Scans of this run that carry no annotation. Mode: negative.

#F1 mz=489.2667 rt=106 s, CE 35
mz | intensity
--- | ---
93.897 | 167
100.933 | 209
112.985 | 999
115.920 | 200
158.975 | 184
200.228 | 180
251.200 | 200
266.981 | 171
267.195 | 363
289.178 | 331
307.188 | 369
353.193 | 479
413.287 | 186
472.228 | 189

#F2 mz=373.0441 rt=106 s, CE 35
mz | intensity
--- | ---
77.008 | 110
78.985 | 393
125.097 | 117
129.102 | 125
151.087 | 193
166.868 | 107
171.102 | 321
173.107 | 117
195.102 | 116
208.976 | 187
209.118 | 143
223.108 | 131
225.006 | 432
247.205 | 118
279.144 | 218
291.196 | 193
297.155 | 706
297.191 | 161
309.191 | 189
316.840 | 130
327.166 | 670
327.202 | 999
327.219 | 334
327.237 | 233
327.254 | 189
357.012 | 770
373.044 | 185

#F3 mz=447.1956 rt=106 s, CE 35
mz | intensity
--- | ---
112.985 | 999
139.112 | 48
151.026 | 49
171.102 | 72
174.955 | 65
183.102 | 70
205.083 | 41
207.099 | 43
223.133 | 59
233.115 | 91
247.206 | 43
277.216 | 103
291.120 | 70
293.211 | 316
295.227 | 116
299.198 | 266
311.167 | 116
311.221 | 402
315.193 | 553
317.207 | 46
329.232 | 97
331.187 | 79
333.203 | 314
345.205 | 49
363.214 | 129
367.186 | 48
379.209 | 781
401.190 | 62

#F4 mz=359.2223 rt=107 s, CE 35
mz | intensity
--- | ---
78.985 | 41
157.086 | 40
171.102 | 97
295.226 | 343
313.186 | 40
313.237 | 999
359.224 | 66

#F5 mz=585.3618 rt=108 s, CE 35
mz | intensity
--- | ---
84.997 | 55
85.106 | 68
100.933 | 90
112.985 | 880
158.975 | 57
171.102 | 96
223.130 | 69
258.149 | 244
267.195 | 230
268.199 | 73
269.211 | 237
275.201 | 56
277.183 | 550
277.216 | 66
291.198 | 999
293.211 | 620
295.226 | 551
297.152 | 68
297.243 | 81
313.237 | 521
315.193 | 193
315.253 | 241
317.209 | 77
335.219 | 121
363.212 | 72
381.223 | 394
403.206 | 112
471.192 | 204
495.291 | 75
539.354 | 340

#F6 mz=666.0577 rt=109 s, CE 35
mz | intensity
--- | ---
184.039 | 23
221.060 | 7
249.054 | 9
293.212 | 6
295.226 | 8
353.231 | 5
358.999 | 19
486.029 | 5
515.043 | 15
543.039 | 6
620.064 | 40
636.059 | 19
652.055 | 13
666.057 | 999

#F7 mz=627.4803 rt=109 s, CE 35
mz | intensity
--- | ---
171.102 | 78
185.117 | 42
277.216 | 109
291.198 | 73
293.211 | 315
294.214 | 70
295.226 | 999
297.242 | 42
299.198 | 64
311.167 | 115
311.221 | 102
313.237 | 719
314.240 | 86
315.193 | 179
315.252 | 740
329.232 | 46
333.204 | 50
627.478 | 223

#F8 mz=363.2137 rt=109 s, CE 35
mz | intensity
--- | ---
185.117 | 60
279.232 | 74
297.152 | 89
297.242 | 999
319.225 | 101

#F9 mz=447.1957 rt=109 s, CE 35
mz | intensity
--- | ---
112.985 | 999
113.097 | 41
183.102 | 101
195.138 | 56
207.100 | 47
219.099 | 46
223.133 | 130
225.007 | 245
233.115 | 85
245.115 | 41
277.216 | 217
291.120 | 68
293.211 | 358
295.226 | 328
297.182 | 48
299.198 | 380
311.167 | 148
311.221 | 174
315.193 | 719
317.208 | 83
331.188 | 45
333.203 | 340
345.203 | 59
363.214 | 353
367.185 | 77
379.209 | 753
401.190 | 88

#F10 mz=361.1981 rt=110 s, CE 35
mz | intensity
--- | ---
113.097 | 49
223.027 | 56
275.201 | 52
293.211 | 999
297.233 | 64
315.193 | 374
315.252 | 584
361.198 | 142

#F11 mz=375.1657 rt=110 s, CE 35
mz | intensity
--- | ---
68.907 | 117
80.947 | 285
91.021 | 153
119.100 | 134
225.006 | 191
266.962 | 179
282.994 | 999
291.198 | 226
293.211 | 589
307.157 | 135
311.222 | 195
329.191 | 968
329.233 | 225
357.012 | 927
359.010 | 961

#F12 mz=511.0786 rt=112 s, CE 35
mz | intensity
--- | ---
158.975 | 60
171.102 | 91
175.223 | 42
181.839 | 46
199.133 | 47
201.113 | 57
208.975 | 71
214.123 | 135
215.128 | 64
223.027 | 239
225.007 | 999
239.058 | 48
243.017 | 69
284.972 | 100
293.211 | 87
295.227 | 143
299.025 | 141
305.091 | 48
311.221 | 85
333.072 | 186
344.940 | 77
357.013 | 286
365.087 | 44
373.043 | 249
375.022 | 56
397.188 | 83
427.302 | 47
435.237 | 44
463.728 | 47
465.169 | 232
492.978 | 195

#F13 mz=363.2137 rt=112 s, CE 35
mz | intensity
--- | ---
185.117 | 40
279.232 | 85
297.242 | 999
319.225 | 95

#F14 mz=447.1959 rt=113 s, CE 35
mz | intensity
--- | ---
112.985 | 999
139.112 | 44
171.102 | 48
183.102 | 123
207.100 | 51
208.975 | 93
219.099 | 58
223.133 | 104
225.007 | 700
233.115 | 69
243.017 | 73
247.205 | 53
277.216 | 245
291.120 | 78
293.211 | 428
295.227 | 537
297.182 | 51
299.198 | 447
311.168 | 75
311.221 | 138
315.193 | 795
317.207 | 74
331.187 | 52
333.203 | 408
345.203 | 74
363.214 | 690
379.209 | 684
401.191 | 53
403.321 | 71

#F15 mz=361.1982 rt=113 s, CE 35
mz | intensity
--- | ---
113.097 | 41
223.027 | 76
293.179 | 65
293.211 | 999
295.227 | 48
297.046 | 55
297.233 | 181
315.193 | 355
315.252 | 859
361.198 | 158

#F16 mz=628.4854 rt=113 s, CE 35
mz | intensity
--- | ---
171.102 | 49
277.216 | 49
291.199 | 73
292.202 | 69
293.211 | 121
294.214 | 111
295.227 | 999
296.230 | 987
313.237 | 244
314.241 | 202
315.193 | 57
315.253 | 242
316.196 | 55
316.256 | 190
628.484 | 147

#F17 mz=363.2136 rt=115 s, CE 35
mz | intensity
--- | ---
279.232 | 89
297.242 | 999
319.225 | 119

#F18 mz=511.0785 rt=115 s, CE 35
mz | intensity
--- | ---
185.117 | 66
208.975 | 63
223.027 | 185
225.007 | 999
243.017 | 88
282.994 | 63
299.026 | 99
333.072 | 72
357.012 | 208
373.044 | 210
375.022 | 40
465.171 | 85
492.977 | 49

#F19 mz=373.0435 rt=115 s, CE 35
mz | intensity
--- | ---
79.957 | 75
94.980 | 60
104.053 | 48
104.901 | 51
164.070 | 74
208.975 | 104
223.027 | 79
225.006 | 267
225.024 | 96
305.214 | 999
309.242 | 71
327.252 | 185
327.272 | 160
357.012 | 623
358.992 | 88
359.164 | 51
373.043 | 115

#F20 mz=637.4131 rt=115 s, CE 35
mz | intensity
--- | ---
183.011 | 48
291.198 | 89
293.211 | 53
295.226 | 200
297.242 | 48
305.214 | 207
321.242 | 47
323.257 | 121
325.183 | 999
339.198 | 96

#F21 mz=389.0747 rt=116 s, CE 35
mz | intensity
--- | ---
89.042 | 111
97.876 | 94
149.009 | 792
165.040 | 553
167.020 | 167
193.242 | 104
223.027 | 999
235.173 | 101
257.221 | 119
263.282 | 113
295.227 | 386
297.045 | 532
297.243 | 120
299.236 | 149
303.231 | 183
305.214 | 266
309.265 | 105
316.095 | 97
321.241 | 692
343.227 | 644
358.153 | 101
371.064 | 261

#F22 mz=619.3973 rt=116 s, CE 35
mz | intensity
--- | ---
79.957 | 67
291.199 | 86
295.227 | 73
297.242 | 73
305.214 | 999
307.210 | 42
321.242 | 57
323.258 | 74
325.183 | 506

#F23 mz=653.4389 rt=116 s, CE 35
mz | intensity
--- | ---
183.011 | 43
258.150 | 58
291.199 | 143
293.211 | 203
295.226 | 418
296.230 | 45
297.242 | 114
299.197 | 42
305.214 | 144
311.222 | 51
313.237 | 61
315.193 | 82
315.253 | 64
319.228 | 82
321.242 | 456
325.183 | 284
326.186 | 62
339.198 | 999
339.253 | 116
340.202 | 44
341.268 | 80
350.020 | 41
355.284 | 174
357.261 | 66
609.415 | 95
653.439 | 145

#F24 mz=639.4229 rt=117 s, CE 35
mz | intensity
--- | ---
171.102 | 53
291.197 | 67
293.211 | 96
295.226 | 164
297.242 | 75
305.214 | 125
325.183 | 999
327.216 | 64
339.198 | 54
343.226 | 47
345.242 | 55

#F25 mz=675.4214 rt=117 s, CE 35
mz | intensity
--- | ---
105.073 | 70
115.040 | 63
143.034 | 83
169.122 | 201
171.102 | 76
171.820 | 80
195.139 | 78
205.070 | 117
271.227 | 157
291.198 | 97
293.211 | 153
295.226 | 595
296.032 | 76
297.242 | 178
305.214 | 223
311.221 | 299
313.235 | 87
317.209 | 185
323.256 | 84
325.183 | 200
339.198 | 999
343.225 | 279
345.242 | 195
355.203 | 85
379.179 | 72
381.195 | 114
385.119 | 66
479.248 | 253
520.887 | 75
586.784 | 73
607.455 | 273
629.439 | 192
636.464 | 88

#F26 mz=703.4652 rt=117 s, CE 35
mz | intensity
--- | ---
89.973 | 100
240.745 | 94
262.808 | 94
291.200 | 324
292.204 | 110
293.213 | 144
295.228 | 353
297.244 | 516
298.246 | 118
299.260 | 999
305.215 | 261
306.220 | 120
317.210 | 372
339.199 | 201
367.246 | 254
381.227 | 244
403.209 | 145
456.947 | 117
458.725 | 117
582.516 | 130
619.492 | 108
636.874 | 115

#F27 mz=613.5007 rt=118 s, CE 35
mz | intensity
--- | ---
293.211 | 43
295.226 | 999
296.230 | 98
297.242 | 44
298.245 | 53
299.258 | 663
313.237 | 90

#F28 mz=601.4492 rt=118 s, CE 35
mz | intensity
--- | ---
79.957 | 44
286.180 | 73
287.183 | 77
299.258 | 55
300.261 | 89
301.264 | 46
305.214 | 999

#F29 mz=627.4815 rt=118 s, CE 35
mz | intensity
--- | ---
295.226 | 999
313.237 | 85

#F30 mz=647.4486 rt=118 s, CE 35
mz | intensity
--- | ---
139.112 | 42
155.143 | 46
171.102 | 51
183.102 | 86
205.083 | 71
207.100 | 57
223.133 | 50
233.116 | 55
249.221 | 45
277.216 | 81
279.231 | 163
291.198 | 63
293.211 | 255
295.226 | 999
296.230 | 207
297.182 | 60
297.243 | 41
299.198 | 445
299.257 | 99
301.213 | 130
305.214 | 164
311.221 | 84
315.192 | 622
317.209 | 304
319.226 | 42
325.183 | 132
329.247 | 90
331.188 | 97
333.182 | 65
333.203 | 253
335.219 | 316
347.258 | 302
351.216 | 41
388.250 | 40
647.448 | 783

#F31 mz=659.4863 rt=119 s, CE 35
mz | intensity
--- | ---
195.138 | 78
235.169 | 47
247.169 | 47
291.198 | 61
293.210 | 59
295.226 | 283
299.258 | 74
305.214 | 141
313.238 | 49
321.242 | 43
325.183 | 359
329.247 | 186
339.198 | 283
343.224 | 47
345.242 | 134
346.244 | 47
347.258 | 999
625.467 | 43

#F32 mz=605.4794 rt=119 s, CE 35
mz | intensity
--- | ---
79.957 | 91
291.198 | 652
293.211 | 339
305.214 | 999
311.221 | 215

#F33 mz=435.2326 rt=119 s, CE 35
mz | intensity
--- | ---
112.985 | 467
129.103 | 101
139.007 | 42
223.027 | 79
297.045 | 44
297.242 | 46
299.258 | 999
319.224 | 78
367.245 | 790
371.065 | 65

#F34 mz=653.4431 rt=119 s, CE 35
mz | intensity
--- | ---
183.011 | 48
295.226 | 155
299.257 | 44
305.214 | 65
321.242 | 234
339.198 | 999
339.251 | 41
355.284 | 56

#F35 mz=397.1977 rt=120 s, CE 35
mz | intensity
--- | ---
83.050 | 56
84.938 | 75
87.056 | 62
92.050 | 60
95.973 | 53
99.925 | 109
100.933 | 299
100.936 | 71
115.920 | 122
116.928 | 999
119.861 | 59
250.143 | 56
253.216 | 66
282.054 | 61
295.227 | 215
309.929 | 59
337.183 | 95
340.078 | 54
345.242 | 62
353.268 | 193
363.161 | 55
372.949 | 53
381.172 | 478
395.151 | 89

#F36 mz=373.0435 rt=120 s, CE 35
mz | intensity
--- | ---
79.957 | 122
225.006 | 104
243.057 | 82
305.214 | 999
309.242 | 126
327.252 | 50
327.273 | 56
355.263 | 41
357.012 | 168
358.991 | 65
373.043 | 44

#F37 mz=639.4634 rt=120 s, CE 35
mz | intensity
--- | ---
183.011 | 56
295.226 | 66
299.258 | 95
319.229 | 56
321.242 | 152
323.257 | 42
325.183 | 153
339.198 | 999

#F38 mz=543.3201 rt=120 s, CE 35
mz | intensity
--- | ---
242.154 | 951
243.157 | 999
299.258 | 51
300.261 | 78

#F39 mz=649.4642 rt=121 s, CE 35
mz | intensity
--- | ---
183.102 | 105
205.083 | 146
207.099 | 61
249.221 | 79
279.231 | 389
295.226 | 824
297.242 | 206
299.198 | 155
301.213 | 426
305.214 | 73
311.222 | 39
313.236 | 42
315.193 | 81
317.208 | 911
319.226 | 57
333.203 | 73
335.219 | 772
501.318 | 43
519.328 | 66
649.464 | 999

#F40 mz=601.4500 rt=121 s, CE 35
mz | intensity
--- | ---
286.180 | 148
287.183 | 160
299.258 | 597
300.261 | 999
301.264 | 580
305.214 | 413

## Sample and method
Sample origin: Homo sapiens
MS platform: Obitrap ID-X Tribrid
Study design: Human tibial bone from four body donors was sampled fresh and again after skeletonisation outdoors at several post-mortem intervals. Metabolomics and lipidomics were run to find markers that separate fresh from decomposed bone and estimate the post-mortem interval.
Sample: decomposition stage: Skeletonised; clinical group: deceased body donor; method: HILIC, negative ESI, metabolomics; material: tibial bone; time: 872 days post-mortem
Study: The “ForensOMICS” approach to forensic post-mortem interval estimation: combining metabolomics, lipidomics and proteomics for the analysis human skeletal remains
